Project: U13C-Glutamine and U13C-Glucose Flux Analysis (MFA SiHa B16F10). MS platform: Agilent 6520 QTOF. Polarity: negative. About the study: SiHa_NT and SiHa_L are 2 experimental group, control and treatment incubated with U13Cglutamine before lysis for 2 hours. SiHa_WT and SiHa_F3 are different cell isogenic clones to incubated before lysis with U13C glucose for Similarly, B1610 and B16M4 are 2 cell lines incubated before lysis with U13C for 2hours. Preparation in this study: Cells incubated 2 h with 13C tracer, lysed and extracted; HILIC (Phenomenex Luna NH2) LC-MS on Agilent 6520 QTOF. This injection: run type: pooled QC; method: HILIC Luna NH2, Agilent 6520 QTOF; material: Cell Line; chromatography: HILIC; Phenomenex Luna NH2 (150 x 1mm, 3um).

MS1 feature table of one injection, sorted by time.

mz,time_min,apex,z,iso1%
365.935,16.81,1.2e3,-,-
261.129,16.81,1.2e3,-,-
354.048,16.85,3.1e3,-,-
401.008,16.85,2.7e3,-,-
351.075,16.85,2.5e3,-,-
275.099,16.85,2.3e3,-,-
324.038,16.85,1.8e3,-,-
285.045,16.85,1.6e3,-,-
368.037,16.85,1.4e3,-,-
387.836,16.85,1.2e3,-,-
424.033,16.86,2.3e3,-,-
390.834,16.86,2.1e3,-,-
406.025,16.86,1.4e3,-,-
344.031,16.86,1.2e3,-,-
338.063,16.88,2.1e3,-,-
386.033,16.88,1.9e3,-,-
478.985,16.88,1.8e3,-,-
192.071,16.88,1.7e3,-,-
388.831,16.88,1.6e3,-,-
88.990,16.88,1.4e3,-,-
306.859,16.88,1.2e3,-,-
338.899,16.90,3.5e3,1,17
502.010,16.90,2.2e3,1,31
233.048,16.90,2.2e3,-,-
397.867,16.90,2.0e3,-,-
401.077,16.90,1.9e3,-,-
264.013,16.90,1.9e3,-,-
345.011,16.90,1.5e3,-,-
121.031,16.91,3.0e3,-,-
294.893,16.91,2.3e3,-,-
386.036,16.91,1.8e3,-,-
432.264,16.93,1.4e3,-,-
344.033,16.93,1.2e3,-,-
248.974,16.95,3.4e3,-,-
254.907,16.95,2.6e3,-,-
165.022,16.95,2.5e3,-,-
174.057,16.95,2.2e3,-,-
275.102,16.95,2.1e3,-,-
145.017,16.95,1.3e3,-,-
358.881,16.96,1.6e3,-,-
200.987,16.96,1.5e3,-,-
146.033,16.96,1.3e3,-,-
967.000,16.96,1.3e3,-,-
234.874,16.98,3.5e3,-,-
188.941,16.98,1.2e3,-,-
347.064,17.00,1.6e3,-,-
247.052,17.00,1.6e3,-,-
314.867,17.00,1.6e3,-,-
122.970,17.00,1.6e3,-,-
320.861,17.00,1.3e3,-,-
239.872,17.01,3.0e3,-,-
242.874,17.01,2.7e3,-,-
162.895,17.01,2.1e3,-,-
159.894,17.01,1.6e3,-,-
160.894,17.01,1.4e3,-,-
318.152,17.01,1.3e3,-,-
204.915,17.03,1.7e3,-,-
156.898,17.03,1.4e3,-,-
354.859,17.03,1.4e3,-,-
236.025,17.05,3.4e3,-,-
318.859,17.05,3.1e3,-,-
286.913,17.05,2.9e3,-,-
236.877,17.05,2.5e3,-,-
138.942,17.05,2.3e3,-,-
186.975,17.05,1.6e3,-,-
176.984,17.06,3.4e3,-,-
208.936,17.06,2.9e3,-,-
192.906,17.06,2.8e3,-,-
397.865,17.06,2.0e3,-,-
114.931,17.06,1.8e3,-,-
364.889,17.06,1.4e3,-,-
137.028,17.06,1.2e3,-,-
601.318,17.06,1.2e3,-,-
433.289,17.06,1.2e3,-,-
414.875,17.08,2.2e3,-,-
214.917,17.08,2.1e3,-,-
134.975,17.10,2.6e3,-,-
285.052,17.10,1.8e3,-,-
456.823,17.10,1.3e3,-,-
288.912,17.11,1.7e3,-,-
587.308,17.11,1.5e3,-,-
196.997,17.13,1.4e3,-,-
449.187,17.15,2.9e3,2,49
588.074,17.15,1.8e3,-,-
257.929,17.15,1.5e3,-,-
573.288,17.15,1.2e3,1,56
195.035,17.16,2.5e3,-,-
271.099,17.16,2.2e3,-,-
311.095,17.16,2.2e3,-,-
304.063,17.16,2.0e3,-,-
439.878,17.16,1.4e3,-,-
194.051,17.16,1.2e3,-,-
255.237,17.16,1.2e3,-,-
559.278,17.16,1.1e3,-,-
143.049,17.18,1.3e3,-,-
677.092,17.18,1.3e3,-,-
305.575,17.20,3.6e3,-,-
177.036,17.20,1.8e3,-,-
306.575,17.20,1.8e3,-,-
264.009,17.21,2.7e3,-,-
991.695,17.21,1.5e3,-,-
307.577,17.21,1.4e3,-,-
260.919,17.21,1.4e3,-,-
212.914,17.21,1.3e3,-,-
356.995,17.21,1.2e3,-,-
435.120,17.23,1.7e3,-,-
338.053,17.23,1.4e3,-,-
899.375,17.25,4.0e3,1,62
655.110,17.25,3.3e3,1,33
671.084,17.25,2.9e3,-,-
370.022,17.25,1.8e3,-,-
693.063,17.25,1.5e3,1,36
519.849,17.25,1.2e3,-,-
414.872,17.26,2.4e3,-,-
650.105,17.26,1.9e3,-,-
651.102,17.26,1.9e3,-,-
330.991,17.26,1.4e3,-,-
345.011,17.26,1.2e3,-,-
369.009,17.28,1.7e3,-,-
260.916,17.28,1.6e3,-,-
327.957,17.28,1.3e3,-,-
638.142,17.28,1.2e3,-,-
214.932,17.30,2.9e3,-,-
573.116,17.30,2.8e3,1,43
78.961,17.30,2.8e3,-,-
254.958,17.30,2.6e3,-,-
486.858,17.30,1.4e3,-,-
196.993,17.30,1.2e3,-,-
96.972,17.31,2.9e3,-,-
309.088,17.31,2.1e3,-,-
316.874,17.31,2.0e3,-,-
418.856,17.31,1.2e3,-,-
436.971,17.33,3.7e3,1,29
374.858,17.33,2.9e3,-,-
354.856,17.33,2.4e3,-,-
265.007,17.33,1.9e3,-,-
278.920,17.33,1.6e3,-,-
313.892,17.35,4.0e3,-,-
176.942,17.35,4.0e3,-,-
334.874,17.35,3.5e3,-,-
416.866,17.35,3.0e3,1,31
432.825,17.35,2.5e3,-,-
356.885,17.35,1.8e3,-,-
450.830,17.35,1.8e3,1,36
265.149,17.35,1.6e3,-,-
415.873,17.35,1.3e3,-,-
477.832,17.35,1.3e3,-,-
442.867,17.35,1.1e3,-,-
408.880,17.36,3.1e3,1,26
253.925,17.36,2.5e3,-,-
198.919,17.36,2.3e3,-,-
450.837,17.36,1.7e3,-,-
340.888,17.36,1.2e3,-,-
806.990,17.36,1.2e3,-,-
216.927,17.38,3.7e3,-,-
295.883,17.38,2.0e3,-,-
331.903,17.38,1.7e3,-,-
476.836,17.40,3.4e3,-,-
392.848,17.40,2.1e3,-,-
339.893,17.40,1.8e3,-,-
255.008,17.40,1.2e3,-,-
254.917,17.41,3.9e3,-,-
394.842,17.41,2.4e3,-,-
376.849,17.41,2.0e3,-,-
373.858,17.41,1.6e3,-,-
310.092,17.41,1.4e3,-,-
354.853,17.43,2.6e3,1,23
658.234,17.43,1.8e3,-,-
391.868,17.43,1.6e3,-,-
380.901,17.43,1.4e3,-,-
260.914,17.45,1.9e3,-,-
309.086,17.45,1.6e3,-,-
276.891,17.45,1.6e3,-,-
468.844,17.45,1.6e3,-,-
356.880,17.45,1.5e3,-,-
578.816,17.45,1.2e3,-,-
254.957,17.46,2.7e3,-,-
414.867,17.46,1.9e3,-,-
138.938,17.48,2.0e3,-,-
318.886,17.48,1.4e3,-,-
259.922,17.50,1.7e3,-,-
514.948,17.50,1.3e3,-,-
260.919,17.51,1.3e3,-,-
430.837,17.51,1.3e3,-,-
198.964,17.51,1.2e3,-,-
456.832,17.53,1.9e3,-,-
177.031,17.53,1.7e3,-,-
376.853,17.53,1.3e3,-,-
352.859,17.55,4.0e3,-,-
414.875,17.55,2.6e3,-,-
214.927,17.55,2.3e3,-,-
475.842,17.55,2.1e3,-,-
235.919,17.55,1.9e3,-,-
271.594,17.55,1.4e3,-,-
276.884,17.55,1.2e3,-,-
459.165,17.56,2.2e3,-,-
473.846,17.56,1.3e3,-,-
275.097,17.58,2.7e3,-,-
254.909,17.58,2.5e3,-,-
967.000,17.58,1.2e3,-,-
